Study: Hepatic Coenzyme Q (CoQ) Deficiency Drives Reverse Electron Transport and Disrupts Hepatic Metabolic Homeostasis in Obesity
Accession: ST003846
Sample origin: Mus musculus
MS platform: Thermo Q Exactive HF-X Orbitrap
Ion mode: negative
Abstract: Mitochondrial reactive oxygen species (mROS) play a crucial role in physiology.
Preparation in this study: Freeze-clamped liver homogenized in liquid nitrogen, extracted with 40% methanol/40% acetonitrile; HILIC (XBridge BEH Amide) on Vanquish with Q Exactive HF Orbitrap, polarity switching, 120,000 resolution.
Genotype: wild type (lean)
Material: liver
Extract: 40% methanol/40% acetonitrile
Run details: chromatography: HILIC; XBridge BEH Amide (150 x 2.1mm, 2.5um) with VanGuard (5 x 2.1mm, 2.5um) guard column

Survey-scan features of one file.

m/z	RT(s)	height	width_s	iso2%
156.912	1077	2.6e5	21	-
114.902	1078	2.5e5	16	-
134.973	1081	2.3e5	15	-
94.981	1084	9.0e6	143	-
95.980	1084	4.9e5	127	-
96.977	1084	3.4e5	131	-
101.061	1084	2.4e5	28	-
82.030	1087	2.2e5	11	-
134.973	1088	2.7e5	7	-
76.970	1099	1.4e6	140	-
205.833	1106	2.6e5	66	-
103.957	1109	2.8e5	16	-
101.061	1111	2.8e5	24	-
203.835	1116	3.1e5	63	-
82.030	1121	2.9e5	46	-
230.766	1130	6.2e5	18	-
149.945	1130	2.8e5	50	-
119.017	1131	1.6e6	135	-
134.973	1131	5.4e5	97	-
149.109	1131	3.6e5	127	-
103.957	1131	3.2e5	23	-
116.900	1131	2.2e5	77	-
162.960	1133	2.4e5	135	-
134.866	1137	1.9e6	36	-
132.868	1137	1.8e6	75	-
232.764	1137	1.2e6	39	-
234.762	1137	8.3e5	38	-
230.766	1137	7.1e5	8	-
147.947	1137	5.8e5	105	46
114.902	1137	5.7e5	74	-
245.845	1137	5.2e5	64	109
136.863	1137	4.8e5	45	-
176.984	1137	4.4e5	158	-
103.957	1137	3.3e5	55	-
269.890	1137	3.3e5	52	-
271.888	1137	2.8e5	52	-
180.957	1137	2.4e5	33	-
236.759	1137	2.3e5	39	-
223.799	1137	2.3e5	61	-
230.767	1148	5.7e5	21	-
136.863	1151	4.0e5	19	-
188.940	1166	2.3e5	122	-
136.863	1260	2.5e5	29	-
134.866	1265	1.2e6	21	-
154.948	1280	2.6e5	10	-
154.948	1285	2.5e5	5	-
154.948	1301	2.4e5	10	-
